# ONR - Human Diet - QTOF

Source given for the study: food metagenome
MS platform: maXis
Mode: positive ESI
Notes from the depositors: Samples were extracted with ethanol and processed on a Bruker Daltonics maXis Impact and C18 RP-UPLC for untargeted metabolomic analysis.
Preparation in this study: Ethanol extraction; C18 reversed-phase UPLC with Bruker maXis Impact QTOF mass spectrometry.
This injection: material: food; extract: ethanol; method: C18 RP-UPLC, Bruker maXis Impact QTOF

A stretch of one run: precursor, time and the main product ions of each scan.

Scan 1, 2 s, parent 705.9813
582.0105 (6); 602.0253 (28); 603.0281 (5); 622.0280 (6); 644.0106 (100); 645.0099 (14); 646.0347 (7); 685.9722 (7); 705.9802 (31).

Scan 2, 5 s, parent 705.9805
135.0033 (6); 582.0125 (5); 602.0256 (16); 622.0325 (4); 644.0099 (100); 645.0100 (10); 705.9807 (28).

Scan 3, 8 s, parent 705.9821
602.0194 (14); 603.0157 (4); 644.0112 (100); 645.0149 (9); 705.9861 (32).

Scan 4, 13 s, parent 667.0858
175.1185 (91); 176.1233 (9); 177.0251 (10); 185.0326 (10); 192.9982 (66); 207.0164 (12); 208.9719 (100); 210.9705 (15); 213.0742 (19); 216.0127 (22); 222.9888 (22); 231.9879 (19); 235.0576 (21); 251.0318 (37); 323.0806 (10); 325.0394 (14); 347.0304 (10); 361.0576 (7); 363.0060 (28); 364.0105 (10); 367.0987 (16); 370.0451 (10); 378.0597 (15); 378.9877 (11); 386.0227 (11); 389.0818 (9); 405.0613 (12); 622.0346 (18).

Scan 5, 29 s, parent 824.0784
201.0712 (3); 203.0524 (100); 203.1408 (3); 204.0547 (10); 365.1072 (3); 622.0248 (6); 644.0090 (65); 645.0192 (9).

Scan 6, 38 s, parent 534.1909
120.0810 (13); 147.0121 (2); 166.0844 (13); 176.0402 (2); 179.0027 (3); 188.0673 (10); 196.0617 (3); 201.0407 (2); 204.0339 (53); 205.0367 (4); 206.1058 (3); 210.0477 (13); 222.0440 (66); 223.0462 (7); 224.0509 (2); 240.0550 (49); 241.0592 (5); 264.0547 (8); 276.0541 (6); 324.0877 (2); 351.0995 (8); 369.1124 (100); 370.1146 (20); 372.0985 (4); 387.1209 (19); 388.1259 (9); 391.0984 (12).

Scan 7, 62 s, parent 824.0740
135.0041 (11); 203.0522 (100); 204.0563 (9); 359.0311 (5); 644.0126 (48); 645.0108 (5).

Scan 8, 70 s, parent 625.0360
393.9712 (3); 455.9870 (2); 475.9946 (3); 477.9896 (5); 540.0061 (12); 558.0161 (4); 622.0287 (100); 623.0312 (18).

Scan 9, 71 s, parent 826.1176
146.0596 (3); 188.0700 (31); 189.0742 (4); 203.0521 (5); 205.0965 (12); 622.0290 (100); 623.0314 (13).

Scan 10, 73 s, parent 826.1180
146.0602 (3); 188.0704 (34); 189.0742 (4); 203.0522 (3); 205.0970 (13); 622.0287 (100); 623.0328 (16).

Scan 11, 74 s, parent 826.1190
146.0594 (2); 188.0705 (34); 189.0742 (5); 203.0524 (2); 205.0971 (14); 622.0294 (100); 623.0325 (15).

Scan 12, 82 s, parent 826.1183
135.0024 (7); 146.0601 (3); 188.0710 (37); 189.0732 (4); 203.0506 (23); 205.0965 (11); 458.0125 (3); 622.0272 (100); 623.0292 (16); 624.0361 (4); 644.0142 (15); 645.0140 (3).

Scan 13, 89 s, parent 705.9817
602.0236 (15); 622.0338 (9); 644.0090 (100); 645.0079 (12); 705.9791 (37).

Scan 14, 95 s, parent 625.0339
393.9705 (3); 455.9871 (2); 475.9934 (3); 477.9890 (4); 540.0060 (12); 558.0164 (4); 622.0286 (100); 623.0316 (18).

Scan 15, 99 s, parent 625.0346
393.9708 (3); 475.9932 (2); 477.9898 (4); 540.0060 (11); 558.0168 (4); 622.0289 (100); 623.0317 (18).

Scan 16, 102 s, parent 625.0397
393.9711 (2); 475.9942 (2); 477.9882 (4); 540.0063 (11); 558.0166 (4); 622.0288 (100); 623.0314 (16).

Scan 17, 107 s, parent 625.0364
393.9708 (3); 455.9884 (2); 475.9932 (2); 477.9885 (4); 540.0059 (12); 558.0159 (3); 622.0285 (100); 623.0313 (17).

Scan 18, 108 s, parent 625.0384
393.9716 (3); 455.9876 (2); 475.9937 (3); 477.9903 (4); 540.0065 (12); 558.0168 (4); 622.0289 (100); 623.0317 (17).

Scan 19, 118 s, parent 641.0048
318.4973 (28); 339.0287 (27); 602.0259 (100).

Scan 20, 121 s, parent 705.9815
135.0019 (6); 582.0178 (5); 602.0162 (13); 622.0328 (5); 644.0093 (100); 645.0173 (17); 685.9795 (6); 705.9792 (32).

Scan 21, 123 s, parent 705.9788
84.9613 (5); 602.0182 (18); 622.0276 (6); 644.0106 (100); 645.0159 (14); 685.9663 (5); 705.9848 (34).

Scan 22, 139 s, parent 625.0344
393.9706 (3); 475.9939 (2); 477.9895 (4); 540.0063 (11); 558.0174 (3); 622.0290 (100); 623.0319 (17).

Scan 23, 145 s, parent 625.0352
393.9708 (2); 475.9941 (2); 477.9898 (4); 540.0062 (11); 558.0175 (4); 622.0289 (100); 623.0311 (17).

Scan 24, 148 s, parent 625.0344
393.9703 (3); 455.9875 (2); 475.9940 (3); 477.9895 (4); 540.0061 (12); 558.0161 (4); 622.0286 (100); 623.0322 (18).

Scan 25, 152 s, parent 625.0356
393.9706 (2); 455.9885 (2); 475.9938 (3); 477.9896 (4); 540.0055 (11); 558.0164 (4); 622.0286 (100); 623.0317 (17).

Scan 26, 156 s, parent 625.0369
393.9702 (2); 455.9872 (2); 475.9942 (2); 477.9895 (4); 540.0056 (11); 558.0181 (4); 622.0287 (100); 623.0318 (18).

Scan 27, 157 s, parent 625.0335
393.9702 (3); 455.9887 (2); 475.9948 (3); 477.9895 (4); 540.0060 (12); 558.0171 (4); 622.0286 (100); 623.0315 (17).

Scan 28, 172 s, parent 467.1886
287.1232 (4); 449.1728 (14); 467.1898 (100).

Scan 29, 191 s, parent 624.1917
393.9714 (2); 455.9879 (2); 475.9932 (2); 477.9893 (5); 540.0065 (11); 558.0167 (4); 622.0288 (100).

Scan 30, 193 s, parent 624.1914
393.9714 (2); 455.9875 (2); 475.9927 (2); 477.9897 (4); 540.0065 (11); 558.0168 (3); 622.0291 (100).

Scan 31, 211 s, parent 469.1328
86.0978 (6); 136.0757 (14); 166.0853 (3); 176.0734 (3); 183.1145 (3); 187.1072 (4); 193.0968 (7); 212.0941 (3); 229.0709 (3); 289.1024 (5); 317.0874 (25); 318.0821 (3); 319.0918 (3); 337.0933 (5); 469.1299 (100).

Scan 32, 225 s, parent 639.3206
86.0976 (5); 116.0667 (5); 129.1031 (5); 140.0588 (5); 185.0754 (5); 213.0672 (12); 213.1238 (100); 214.1253 (7); 326.1526 (8); 380.1479 (11); 396.0787 (5); 398.1570 (15); 399.1662 (5); 427.2016 (17); 602.0161 (30); 603.0439 (5).

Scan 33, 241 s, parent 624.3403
393.9708 (2); 455.9875 (2); 475.9936 (2); 477.9890 (4); 540.0064 (11); 558.0163 (4); 622.0288 (100).

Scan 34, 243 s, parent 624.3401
393.9712 (2); 475.9929 (2); 477.9895 (4); 540.0061 (11); 558.0177 (3); 622.0287 (100).

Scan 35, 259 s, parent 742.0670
70.0662 (4); 86.0944 (4); 98.0614 (3); 129.1032 (7); 157.0963 (7); 169.1339 (9); 197.1282 (6); 211.1471 (3); 298.1780 (3); 300.1199 (13); 343.1660 (4); 357.1402 (4); 367.2395 (3); 371.1558 (6); 413.2042 (3); 425.2350 (7); 454.1935 (5); 454.2716 (3); 455.2621 (4); 472.2045 (5); 472.2874 (100); 473.2909 (23); 474.2979 (6); 607.8383 (3); 644.3256 (3); 704.0453 (4); 704.3797 (8); 742.0638 (12).

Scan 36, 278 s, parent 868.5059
866.4887 (1); 868.5059 (100).

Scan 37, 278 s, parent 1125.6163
135.0025 (8); 213.1589 (8); 244.0913 (21); 325.1824 (8); 326.1703 (25); 327.2062 (10); 358.1364 (14); 397.2400 (10); 425.2382 (28); 440.2127 (14); 456.2427 (9); 457.2031 (10); 553.2705 (7); 556.3337 (84); 557.3359 (20); 570.2881 (31); 667.3412 (9); 669.3488 (7); 670.3810 (12); 780.4186 (12); 782.3714 (9); 895.4496 (29); 896.4628 (15); 977.5049 (13); 994.5182 (38); 995.5129 (26); 996.5325 (10); 1125.6176 (100).

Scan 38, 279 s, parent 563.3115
72.0806 (4); 86.0951 (3); 136.0747 (2); 183.1479 (4); 185.1641 (2); 243.1069 (2); 326.1718 (6); 327.2015 (2); 358.1372 (3); 440.2122 (3); 560.3946 (100); 561.3995 (41).

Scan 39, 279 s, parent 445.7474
372.7204 (4); 394.2050 (4); 398.3434 (18); 445.7480 (100).

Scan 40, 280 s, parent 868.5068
868.5055 (100).

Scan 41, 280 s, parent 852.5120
850.4960 (1); 852.5110 (100).

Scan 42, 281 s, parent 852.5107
850.4928 (1); 852.5107 (100).

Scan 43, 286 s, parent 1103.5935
135.0040 (8); 169.1339 (5); 186.1223 (9); 203.8701 (4); 311.2184 (4); 425.2410 (7); 486.2682 (4); 644.3209 (6); 867.4935 (4); 1038.5536 (5); 1081.0942 (5); 1094.5764 (5); 1103.5902 (100).

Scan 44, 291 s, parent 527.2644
70.0672 (4); 84.0819 (4); 86.0955 (5); 103.0533 (4); 110.0720 (19); 120.0804 (100); 121.0818 (8); 166.0863 (50); 167.0878 (7); 173.1283 (34); 174.1317 (7); 201.1235 (5); 217.1331 (33); 218.1349 (5); 235.1027 (4); 237.1348 (4); 245.1295 (8); 253.0907 (20); 338.1812 (9); 354.6500 (7); 368.1171 (4); 379.6559 (5); 385.1476 (5); 414.1868 (7); 414.6874 (4); 453.2096 (5); 474.1806 (5); 522.2607 (8).

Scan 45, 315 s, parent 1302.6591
244.0927 (8); 326.1681 (27); 328.1826 (9); 389.2201 (10); 425.2389 (11); 534.2213 (9); 551.2483 (15); 552.2371 (12); 569.2553 (30); 635.3424 (18); 650.3141 (22); 651.3052 (11); 668.3234 (60); 669.3344 (23); 763.4180 (12); 764.4031 (9); 781.4084 (77); 782.4070 (27); 928.4722 (33); 929.4821 (22); 930.4810 (9); 1056.5323 (16); 1059.5692 (13); 1060.5760 (10); 1185.5732 (23); 1186.5914 (16); 1285.6431 (8); 1302.6543 (100).

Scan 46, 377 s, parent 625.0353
393.9697 (2); 455.9866 (2); 475.9938 (2); 477.9899 (4); 540.0062 (11); 558.0167 (4); 622.0289 (100); 623.0316 (18).

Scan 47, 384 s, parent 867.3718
437.1909 (3); 453.1673 (100); 454.1713 (27); 455.1667 (12); 456.1666 (3).

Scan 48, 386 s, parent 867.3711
140.0699 (2); 184.0714 (5); 437.1903 (7); 453.1686 (100); 454.1702 (29); 455.1705 (12); 456.1686 (5).

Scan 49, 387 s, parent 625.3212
331.9556 (2); 393.9709 (3); 455.9867 (2); 475.9932 (3); 477.9893 (5); 540.0051 (13); 541.0088 (3); 558.0167 (4); 622.0287 (100); 623.0314 (27).

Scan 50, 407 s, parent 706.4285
184.0722 (100); 185.0747 (6); 282.1117 (4); 644.0076 (18); 673.4229 (6); 688.4167 (4); 703.3793 (16); 704.3750 (7).

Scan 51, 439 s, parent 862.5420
135.0030 (4); 184.0726 (100); 185.0741 (11); 860.5290 (5); 862.5406 (12).
